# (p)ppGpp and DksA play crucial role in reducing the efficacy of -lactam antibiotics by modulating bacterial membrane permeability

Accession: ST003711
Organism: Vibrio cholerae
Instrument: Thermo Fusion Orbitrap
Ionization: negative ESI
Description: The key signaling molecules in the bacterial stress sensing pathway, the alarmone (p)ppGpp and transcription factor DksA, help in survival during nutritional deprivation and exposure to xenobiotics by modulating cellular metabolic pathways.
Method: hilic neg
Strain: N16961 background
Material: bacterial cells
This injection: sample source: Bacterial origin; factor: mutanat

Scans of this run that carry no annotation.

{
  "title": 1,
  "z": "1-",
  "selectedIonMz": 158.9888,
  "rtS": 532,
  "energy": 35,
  "Mz": [50.907,59.013,60.017,60.993,61.018,92.035,104.041],
  "height": [13,999,22,18,39,14,14]
}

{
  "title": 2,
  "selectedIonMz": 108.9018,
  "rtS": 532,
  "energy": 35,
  "Mz": [50.207,50.619,52.623,54.431,57.806,67.286,69.318,75.108,86.945,88.472,89.919,98.825],
  "height": [943,946,908,823,793,918,966,972,901,919,999,952]
}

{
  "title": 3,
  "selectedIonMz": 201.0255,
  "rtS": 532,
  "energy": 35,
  "Mz": [59.014,63.265,63.268,76.396,88.722,99.945,102.201,103.665,118.532,121.691,133.685,153.855],
  "height": [999,172,143,185,181,193,172,173,169,187,174,174]
}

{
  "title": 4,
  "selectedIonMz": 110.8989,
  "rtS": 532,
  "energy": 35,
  "Mz": [52.755,56.062,60.846,63.353,88.363,97.276],
  "height": [922,819,769,912,850,999]
}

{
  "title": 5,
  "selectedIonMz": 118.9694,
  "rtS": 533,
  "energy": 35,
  "Mz": [59.014],
  "height": [999]
}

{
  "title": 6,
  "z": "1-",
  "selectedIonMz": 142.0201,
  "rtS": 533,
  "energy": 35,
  "Mz": [55.915,58.027,59.013,59.927,60.017,64.895,66.011,107.855,138.815],
  "height": [41,55,999,44,185,46,39,50,45]
}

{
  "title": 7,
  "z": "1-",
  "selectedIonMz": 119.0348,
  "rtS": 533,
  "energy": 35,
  "Mz": [59.014],
  "height": [999]
}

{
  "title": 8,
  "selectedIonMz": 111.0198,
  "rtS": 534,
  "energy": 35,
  "Mz": [58.351,68.502,77.994,82.101,87.293,89.697,91.790,95.677,111.019],
  "height": [467,482,435,448,455,412,473,529,999]
}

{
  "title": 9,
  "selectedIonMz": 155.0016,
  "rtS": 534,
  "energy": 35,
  "Mz": [59.014,76.970],
  "height": [999,22]
}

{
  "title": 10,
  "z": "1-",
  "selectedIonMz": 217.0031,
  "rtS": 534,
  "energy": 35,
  "Mz": [59.014,63.980,99.957,174.992],
  "height": [999,75,69,206]
}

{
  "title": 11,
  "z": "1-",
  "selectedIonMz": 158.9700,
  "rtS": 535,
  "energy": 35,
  "Mz": [59.014,60.017,60.993,61.018,63.015,97.882,136.889],
  "height": [999,37,21,31,14,17,14]
}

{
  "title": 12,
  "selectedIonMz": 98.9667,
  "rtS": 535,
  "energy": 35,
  "Mz": [52.346,54.342,59.013,60.993,61.692,67.568,77.670,80.741,83.645],
  "height": [176,171,341,999,175,177,159,223,166]
}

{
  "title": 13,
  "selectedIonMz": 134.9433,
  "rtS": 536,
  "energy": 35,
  "Mz": [50.984,59.013,121.886],
  "height": [409,999,415]
}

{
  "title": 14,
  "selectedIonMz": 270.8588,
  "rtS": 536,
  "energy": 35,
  "Mz": [56.050,59.013,68.911,73.019,100.902,132.946,135.173,172.052,172.201],
  "height": [669,999,622,619,767,681,797,649,748]
}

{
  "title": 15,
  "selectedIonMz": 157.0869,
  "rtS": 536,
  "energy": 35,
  "Mz": [59.014],
  "height": [999]
}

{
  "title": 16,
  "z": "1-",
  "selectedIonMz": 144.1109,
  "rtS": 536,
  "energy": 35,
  "Mz": [60.017,61.988,62.822,68.422,68.864,117.893,135.341],
  "height": [338,999,374,373,414,320,418]
}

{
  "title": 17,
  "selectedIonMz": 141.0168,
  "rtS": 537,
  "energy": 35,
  "Mz": [59.014,78.918],
  "height": [999,11]
}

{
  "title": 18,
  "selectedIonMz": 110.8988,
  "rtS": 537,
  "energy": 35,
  "Mz": [79.989,91.929,95.061,102.012],
  "height": [999,924,948,910]
}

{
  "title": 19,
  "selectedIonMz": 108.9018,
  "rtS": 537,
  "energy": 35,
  "Mz": [61.590,62.157,63.142,64.799],
  "height": [880,910,743,999]
}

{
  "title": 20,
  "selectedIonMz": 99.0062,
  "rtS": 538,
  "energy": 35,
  "Mz": [54.515,56.165,57.680,59.013,60.993,68.511,82.830,84.263,87.154,88.753,92.564],
  "height": [216,179,172,538,999,211,176,174,168,198,177]
}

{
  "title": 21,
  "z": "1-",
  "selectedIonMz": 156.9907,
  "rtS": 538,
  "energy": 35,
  "Mz": [59.014],
  "height": [999]
}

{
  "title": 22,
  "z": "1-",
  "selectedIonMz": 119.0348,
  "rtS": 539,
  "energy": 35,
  "Mz": [59.014],
  "height": [999]
}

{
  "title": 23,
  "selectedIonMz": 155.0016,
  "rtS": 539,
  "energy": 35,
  "Mz": [59.014,76.970],
  "height": [999,26]
}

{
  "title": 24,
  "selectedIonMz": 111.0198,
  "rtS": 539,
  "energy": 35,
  "Mz": [51.387,52.972,54.343,56.184,71.120,74.964,92.603,111.019],
  "height": [480,477,450,424,420,461,475,999]
}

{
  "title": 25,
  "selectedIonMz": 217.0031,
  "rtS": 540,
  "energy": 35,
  "Mz": [59.014,77.969,137.872,174.992],
  "height": [999,70,72,256]
}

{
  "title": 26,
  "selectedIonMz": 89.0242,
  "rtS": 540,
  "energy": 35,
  "Mz": [51.771,58.105,63.297,67.253,70.949,85.550,85.866,89.024],
  "height": [584,477,578,471,525,453,456,999]
}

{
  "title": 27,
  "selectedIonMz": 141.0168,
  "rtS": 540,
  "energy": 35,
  "Mz": [59.014,78.918],
  "height": [999,10]
}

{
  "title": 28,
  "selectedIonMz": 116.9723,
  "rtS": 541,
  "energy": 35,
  "Mz": [59.013,63.052,73.029,99.925,100.064],
  "height": [825,351,960,999,329]
}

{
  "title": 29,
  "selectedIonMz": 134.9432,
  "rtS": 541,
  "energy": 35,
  "Mz": [50.046,59.013,88.113,89.950,99.925,107.036,112.914],
  "height": [519,999,584,505,897,644,571]
}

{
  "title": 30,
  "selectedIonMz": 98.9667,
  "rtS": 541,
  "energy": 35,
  "Mz": [51.790,55.209,55.284,59.013,60.993,77.080,77.132,90.426,90.773],
  "height": [181,201,199,644,999,219,208,231,197]
}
